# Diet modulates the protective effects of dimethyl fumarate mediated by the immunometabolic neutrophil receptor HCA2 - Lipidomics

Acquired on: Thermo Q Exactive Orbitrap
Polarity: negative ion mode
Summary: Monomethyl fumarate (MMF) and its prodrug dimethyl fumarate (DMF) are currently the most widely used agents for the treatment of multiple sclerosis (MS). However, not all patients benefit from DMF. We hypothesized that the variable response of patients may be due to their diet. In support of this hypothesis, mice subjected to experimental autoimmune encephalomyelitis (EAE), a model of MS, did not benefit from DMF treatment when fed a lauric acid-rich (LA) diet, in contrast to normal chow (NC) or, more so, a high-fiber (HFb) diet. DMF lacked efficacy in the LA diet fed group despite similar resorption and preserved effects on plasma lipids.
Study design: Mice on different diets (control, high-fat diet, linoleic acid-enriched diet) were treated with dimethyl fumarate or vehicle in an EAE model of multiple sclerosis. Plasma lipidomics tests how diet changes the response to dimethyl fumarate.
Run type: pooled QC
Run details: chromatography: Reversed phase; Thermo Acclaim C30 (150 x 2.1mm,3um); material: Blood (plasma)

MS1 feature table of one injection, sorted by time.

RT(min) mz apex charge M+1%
16.04 1413.5510 4.2e4 - -
16.04 2258.2253 3.8e4 1 115
16.07 868.6903 2.3e5 1 53
16.07 866.6308 2.0e5 1 56
16.07 896.6774 1.7e5 1 42
16.07 995.6677 1.7e5 1 56
16.07 728.5617 1.6e5 - -
16.07 1267.6188 1.4e5 1 63
16.07 836.6539 1.2e5 1 64
16.07 744.5579 1.0e5 1 55
16.07 930.6556 9.4e4 1 47
16.07 740.6439 7.2e4 - -
16.07 874.6573 7.1e4 - -
16.07 962.7271 5.8e4 1 61
16.07 936.6756 5.4e4 1 69
16.07 990.6082 5.2e4 - -
16.07 853.6431 5.0e4 - -
16.07 946.7346 4.9e4 - -
16.07 1161.6538 4.9e4 1 116
16.07 1043.6233 4.7e4 - -
16.07 659.3981 4.5e4 - -
16.07 1058.5967 4.4e4 - -
16.07 1285.5387 4.3e4 1 73
16.07 636.5960 4.1e4 - -
16.07 899.6006 4.0e4 - -
16.07 1488.3608 4.0e4 - -
16.07 1449.5386 3.7e4 - -
16.07 1427.5604 3.6e4 - -
16.10 1185.6158 7.6e5 1 54
16.10 1253.6019 5.3e5 1 58
16.10 1321.5899 4.0e5 1 64
16.10 1389.5769 3.0e5 1 64
16.10 1457.5653 2.2e5 1 55
16.10 1039.6127 1.7e5 1 57
16.10 1063.6553 1.6e5 1 62
16.10 1107.6005 1.5e5 1 52
16.10 1525.5537 1.4e5 1 66
16.10 694.6372 1.3e5 1 51
16.10 1335.6061 1.3e5 1 68
16.10 1066.6281 1.2e5 1 50
16.10 1200.6349 1.0e5 - -
16.10 998.6434 1.0e5 1 55
16.10 1403.5952 1.0e5 1 55
16.10 1311.5609 1.0e5 - -
16.10 1202.6040 9.3e4 - -
16.10 1243.5742 9.1e4 1 65
16.10 1379.5488 7.8e4 - -
16.10 1471.5828 7.2e4 1 85
16.10 1176.5899 7.1e4 - -
16.10 1271.5929 6.7e4 - -
16.10 1135.6176 6.6e4 - -
16.10 1661.5314 6.2e4 1 54
16.10 1339.5822 5.3e4 - -
16.10 1229.6396 5.2e4 - -
16.10 2190.2441 5.1e4 1 139
16.10 1515.5246 5.0e4 - -
16.10 1093.6664 4.8e4 - -
16.10 1474.5523 4.7e4 - -
16.10 856.6086 4.6e4 - -
16.10 1607.5554 4.4e4 1 101
16.10 957.6906 4.4e4 - -
16.10 1313.5599 4.4e4 - -
16.10 1540.5736 4.3e4 - -
16.10 1247.5818 4.1e4 1 64
16.10 948.7049 3.6e4 - -
16.13 1593.5401 8.7e4 1 71
16.13 1406.5663 5.0e4 1 76
16.13 1381.5460 3.7e4 - -
16.15 541.4643 6.0e4 - -
16.18 714.6274 8.4e4 - -
16.18 858.6387 6.5e4 - -
16.18 757.6268 3.8e4 - -
16.20 668.6225 1.8e5 1 46
16.20 944.6021 1.3e5 1 66
16.20 920.6767 1.1e5 1 59
16.20 1148.5671 5.4e4 - -
16.20 704.5989 3.8e4 - -
16.22 876.6147 2.6e5 1 59
16.22 1012.5897 9.6e4 - -
16.22 1080.5761 9.2e4 - -
16.22 730.5785 6.0e4 - -
16.22 1284.5375 3.9e4 - -
16.22 924.6157 3.8e4 - -
16.22 1216.5520 3.7e4 - -
16.27 859.6631 7.8e5 1 48
16.27 978.6521 2.7e5 1 61
16.27 886.7026 1.9e5 1 67
16.27 856.6922 1.6e5 - -
16.27 896.5977 1.1e5 1 54
16.27 964.5837 1.1e5 - -
16.27 1046.6410 8.8e4 1 62
16.27 1090.8539 8.7e4 1 87
16.27 1100.5571 7.3e4 1 56
16.27 770.6095 6.9e4 - -
16.27 1032.5711 5.5e4 - -
16.27 1114.6277 5.1e4 1 53
16.27 918.5869 5.0e4 - -
16.27 1168.5468 4.9e4 - -
16.27 530.8673 4.3e4 - -
16.27 958.5747 4.3e4 - -
16.27 942.6015 3.6e4 - -
16.30 782.6108 4.2e5 1 54
16.30 942.6907 3.2e5 1 52
16.30 678.6077 2.4e5 1 46
16.30 632.6013 1.5e5 1 45
16.30 891.6931 1.3e5 1 51
16.30 924.6749 1.1e5 - -
16.30 1010.6780 9.5e4 1 63
16.30 894.6646 7.8e4 1 59
16.30 850.5985 7.8e4 1 63
16.30 695.5982 7.6e4 - -
16.30 960.5605 6.6e4 - -
16.30 668.5791 6.5e4 - -
16.30 1056.7439 5.3e4 - -
16.30 986.5739 5.0e4 1 53
16.30 1054.5632 4.1e4 - -
16.30 956.7106 3.9e4 - -
16.30 992.6634 3.8e4 - -
16.30 956.6532 3.7e4 - -
16.33 756.5951 6.9e5 1 44
16.33 588.8997 4.8e5 1 11
16.33 520.9117 3.8e5 1 8
16.33 656.8880 3.0e5 - -
16.33 724.8759 2.6e5 1 11
16.33 864.6752 2.3e5 1 48
16.33 792.8637 1.9e5 - -
16.33 602.9155 1.9e5 1 19
16.33 693.5498 1.6e5 1 43
16.33 738.8910 1.5e5 - -
16.33 670.9036 1.5e5 - -
16.33 824.5831 1.3e5 1 53
16.33 860.8514 1.3e5 - -
16.33 806.8788 1.2e5 - -
16.33 578.8714 1.0e5 - -
16.33 928.8394 9.6e4 - -
16.33 874.8670 8.7e4 - -
16.33 714.8463 8.6e4 - -
16.33 378.1549 8.6e4 1 30
16.33 900.6116 8.2e4 1 55
16.33 892.5700 7.8e4 - -
16.33 510.8828 7.6e4 - -
16.33 605.8905 6.5e4 - -
16.33 782.8358 6.4e4 - -
16.33 466.9395 6.0e4 - -
16.33 673.8783 5.3e4 - -
16.33 1028.5465 5.3e4 - -
16.33 850.8229 5.2e4 - -
16.33 918.8108 5.2e4 - -
16.33 968.5993 5.0e4 1 47
16.33 1104.5748 4.8e4 - -
16.33 537.9023 4.6e4 - -
16.33 311.2024 4.6e4 - -
16.33 700.9143 4.4e4 - -
16.33 632.9272 4.4e4 - -
16.33 634.6169 4.3e4 - -
16.33 741.8669 4.2e4 - -
16.33 630.8884 4.2e4 - -
16.33 796.8495 4.0e4 - -
16.33 1064.8136 4.0e4 - -
16.33 1182.6165 3.8e4 - -
16.33 616.9307 3.8e4 - -
16.33 698.8753 3.6e4 - -
16.38 820.6489 1.0e5 1 53
16.38 646.8597 9.5e4 - -
16.38 1510.9433 8.2e4 1 101
16.38 384.9364 6.6e4 - -
16.38 996.8253 6.0e4 - -
16.38 942.8542 5.9e4 - -
16.38 1010.8427 3.8e4 - -
16.38 592.8873 3.8e4 - -
16.38 728.8617 3.8e4 - -
16.43 922.6952 2.3e5 1 61
16.43 990.6821 4.6e4 1 49
16.47 723.5975 1.5e5 1 46
16.47 874.5989 1.4e5 1 47
16.47 785.6284 6.7e4 - -
16.47 791.5836 5.2e4 - -
16.47 1010.5744 5.2e4 1 55
16.47 1078.5692 3.7e4 - -
16.47 666.6434 3.6e4 - -
16.51 806.6102 6.2e5 1 55
16.51 846.6619 5.0e5 - -
16.51 732.5945 1.6e5 1 47
16.51 1018.7462 1.2e5 1 62
16.51 678.6428 9.2e4 1 51
16.51 972.7398 7.3e4 1 49
16.51 942.5852 6.3e4 - -
16.51 728.6446 5.8e4 - -
16.51 748.8462 4.5e4 - -
16.51 1086.7318 4.1e4 - -
16.51 800.5831 4.1e4 - -
16.51 816.8353 3.8e4 - -
16.54 791.5391 4.3e5 1 53
16.54 736.6480 3.7e5 1 44
16.54 940.7993 2.2e5 1 59
16.54 810.5183 2.0e5 1 42
16.54 808.5216 1.8e5 1 46
16.54 706.6373 1.6e5 1 61
16.54 774.5284 1.6e5 1 48
16.54 774.5600 1.4e5 - -
16.54 1163.7535 1.1e5 1 78
16.54 902.6289 1.0e5 - -
16.54 1340.2439 8.9e4 1 99
16.54 1330.2157 8.7e4 1 81
16.54 776.5595 8.3e4 - -
16.54 728.5397 7.6e4 - -
16.54 836.6514 7.4e4 - -
16.54 786.6347 6.8e4 - -
16.54 769.6482 6.6e4 - -
16.54 953.6965 5.9e4 1 68
16.54 734.8305 5.8e4 - -
16.54 680.8589 5.5e4 - -
16.54 612.8705 5.4e4 - -
16.54 654.6065 5.2e4 - -
16.54 970.6179 5.1e4 - -
16.54 390.3746 4.4e4 - -
16.54 765.6277 3.9e4 - -
16.54 1021.6848 3.8e4 - -
16.54 608.6003 3.6e4 - -
16.58 826.5969 4.0e5 1 45
16.58 781.5102 3.1e5 1 55
16.58 885.7095 2.7e5 1 67
16.58 894.5850 1.9e5 1 53
16.58 900.6704 1.5e5 1 53
16.58 962.5723 1.4e5 1 56
16.58 1030.5601 1.3e5 1 53
16.58 1098.5471 8.1e4 1 61
16.58 1166.5336 8.0e4 1 46
16.58 802.8196 4.8e4 - -
16.58 805.5517 4.5e4 - -
16.58 868.6477 4.4e4 1 72
16.58 1234.5199 4.2e4 - -
16.58 1302.5073 4.0e4 - -
16.61 826.6798 4.6e5 1 52
16.61 872.6798 4.0e5 1 56
16.61 847.6941 2.2e5 1 63
16.61 726.5640 1.3e5 1 63
16.61 729.5457 1.1e5 1 44
16.61 940.6730 1.0e5 - -
16.61 964.6616 6.6e4 1 81
16.61 1032.6519 4.9e4 - -
16.61 1008.6621 4.6e4 - -
16.61 787.6718 4.3e4 - -
16.68 688.6027 6.2e5 1 41
16.68 896.6770 4.2e5 1 60
16.68 715.6218 4.0e5 1 48
16.68 1545.3807 1.3e5 1 99
16.73 914.7824 3.9e5 1 54
16.73 782.6072 3.0e5 1 39
16.73 1189.6000 1.9e5 1 55
16.73 876.6105 1.9e5 1 62
16.73 914.6891 1.6e5 1 66
16.73 680.6193 1.4e5 - -
16.73 784.5014 1.3e5 - -
16.73 1485.5944 1.2e5 1 74
16.73 1057.6357 1.1e5 - -
16.73 1418.6117 1.1e5 - -
16.73 748.5424 1.0e5 - -
16.73 1284.6026 1.0e5 - -
16.73 882.7061 9.8e4 1 88
16.73 1621.5660 8.3e4 - -
16.73 1394.5639 5.9e4 - -
16.78 1674.3830 7.5e5 1 124
16.78 1267.6150 7.3e5 1 63
16.78 1742.3682 6.6e5 1 103
16.78 1810.3567 6.5e5 1 101
16.78 1878.3416 5.3e5 1 105
16.78 1335.6025 5.2e5 1 64
16.78 873.7102 4.7e5 1 68
16.78 941.6972 4.3e5 1 57
16.78 765.5218 4.2e5 1 47
16.78 1403.5901 4.2e5 1 59
16.78 1946.3298 3.4e5 1 129
16.78 917.6503 3.0e5 1 61
16.78 2014.3152 2.8e5 1 101
16.78 1009.6821 2.8e5 1 63
16.78 985.6387 2.8e5 1 56
16.78 1027.6041 2.8e5 1 56
16.78 2082.3047 2.4e5 1 101
16.78 1121.6123 2.4e5 1 50
16.78 1077.6712 2.4e5 1 55
16.78 1053.6265 2.4e5 1 56
16.78 876.6807 2.3e5 1 66
16.78 1145.6579 2.3e5 1 65
16.78 850.6666 2.3e5 - -
16.78 1213.6468 2.3e5 1 63
16.78 1277.5707 2.2e5 1 69
16.78 851.6642 2.1e5 - -
16.78 1281.6325 2.1e5 1 72
16.78 944.6696 1.9e5 1 51
16.78 1012.6569 1.8e5 1 63
16.78 959.6153 1.7e5 1 51
16.78 1345.5578 1.6e5 1 68
16.78 903.7204 1.6e5 1 84
16.78 745.6128 1.6e5 - -
16.78 755.4937 1.6e5 1 59
16.78 1080.6433 1.5e5 1 87
16.78 1539.5680 1.5e5 - -
16.78 1148.6267 1.5e5 1 51
16.78 1095.5904 1.5e5 - -
16.78 862.6568 1.4e5 1 47
16.78 2218.2768 1.4e5 1 107
16.78 2762.0051 1.3e5 - -
16.78 1257.5881 1.2e5 - -
16.78 1216.6171 1.2e5 1 53
16.78 1163.5780 1.1e5 1 57
16.78 1325.5756 1.1e5 - -
16.78 1155.6133 1.0e5 - -
16.78 724.6470 9.5e4 1 44
16.78 1087.6218 8.9e4 - -
16.78 2025.2757 8.7e4 - -
16.78 1359.5718 8.5e4 1 69
16.78 1223.5965 8.4e4 1 66
16.78 1193.6117 8.0e4 - -
16.78 1352.5919 7.4e4 1 63
16.78 1039.6933 7.1e4 - -
16.78 1107.6806 6.5e4 - -
16.78 1367.5406 6.3e4 - -
16.78 1261.5944 5.9e4 - -
16.78 1079.6274 5.7e4 - -
16.78 1495.5502 5.3e4 - -
16.83 1005.6220 6.5e5 1 54
16.83 1141.5968 4.9e5 1 51
16.83 1073.6087 4.7e5 1 53
16.83 708.6518 2.8e5 1 46
16.83 1209.5843 2.6e5 1 63
16.83 1019.6367 2.5e5 1 52
16.83 686.4258 2.0e5 1 55
16.83 676.3960 1.9e5 - -
16.83 658.3933 1.8e5 1 42
16.83 754.6564 1.6e5 1 44
16.83 2150.2903 1.5e5 1 115
16.83 714.4554 1.5e5 - -
16.83 1413.5469 1.2e5 1 80
16.83 1956.2834 1.1e5 - -
16.83 498.7845 9.8e4 - -
16.83 1231.5661 9.8e4 - -
16.83 1125.6238 8.4e4 - -
16.83 2287.2688 8.2e4 - -
16.83 700.4419 7.3e4 - -
16.83 800.6156 6.9e4 - -
16.83 742.4884 6.7e4 - -
16.83 2092.2565 5.8e4 - -
16.83 1311.6414 5.7e4 - -
16.83 1529.5345 5.5e4 - -
16.83 1175.8567 5.3e4 - -
16.83 1549.5176 5.2e4 - -
16.83 472.8343 5.1e4 - -
16.83 486.8498 4.8e4 - -
16.83 1107.8704 4.7e4 - -
16.83 2086.2940 4.5e4 - -
16.83 956.6584 4.5e4 - -
16.83 326.9032 4.4e4 - -
16.83 1211.7495 3.7e4 - -
16.86 888.6708 2.5e5 1 54
16.86 728.6422 2.4e5 1 49
16.86 1189.7655 1.4e5 1 78
16.86 771.6409 1.2e5 - -
16.86 648.3648 1.1e5 - -
16.86 1461.5481 7.5e4 1 52
16.86 1961.3412 6.9e4 - -
16.86 1291.5866 6.8e4 - -
16.86 1299.5505 6.1e4 - -
16.86 408.9066 5.9e4 - -
16.86 2096.3088 5.5e4 - -
16.86 1420.5808 5.4e4 - -
16.86 495.4788 4.9e4 - -
16.86 2074.2844 4.2e4 - -
16.86 1121.7665 4.1e4 - -
16.90 682.6365 4.7e5 1 45
16.90 1349.6201 1.5e5 1 81
16.90 778.5773 1.4e5 1 64
16.90 1417.6090 1.2e5 - -
16.90 996.7440 1.2e5 1 79
16.90 1008.7401 9.6e4 1 56
16.90 718.6129 7.5e4 - -
16.90 843.6359 7.0e4 - -
16.90 1258.5883 6.6e4 1 112
16.90 842.6302 5.6e4 - -
16.90 1285.6080 5.3e4 - -
16.90 2081.2992 4.4e4 - -
16.92 900.7165 6.5e5 1 56
16.92 992.6649 6.2e5 1 56
16.92 1104.8675 3.3e5 1 74
16.92 870.7045 3.0e5 1 63
16.92 1471.5793 2.7e5 1 60
16.92 1060.6508 2.2e5 1 51
16.92 1671.3796 2.0e5 1 79
16.92 1807.3568 1.7e5 1 97
16.92 1875.3397 1.3e5 1 111
16.92 1739.3671 1.3e5 1 127
16.92 1540.5692 1.3e5 1 44
16.92 1607.5547 1.2e5 1 51
16.92 938.6326 1.1e5 - -
16.92 1943.3214 1.0e5 - -
16.92 1128.6398 1.0e5 1 52
16.92 1393.5615 9.0e4 - -
16.92 974.5884 8.6e4 - -
16.92 970.6700 8.0e4 - -
16.92 1945.3263 7.8e4 - -
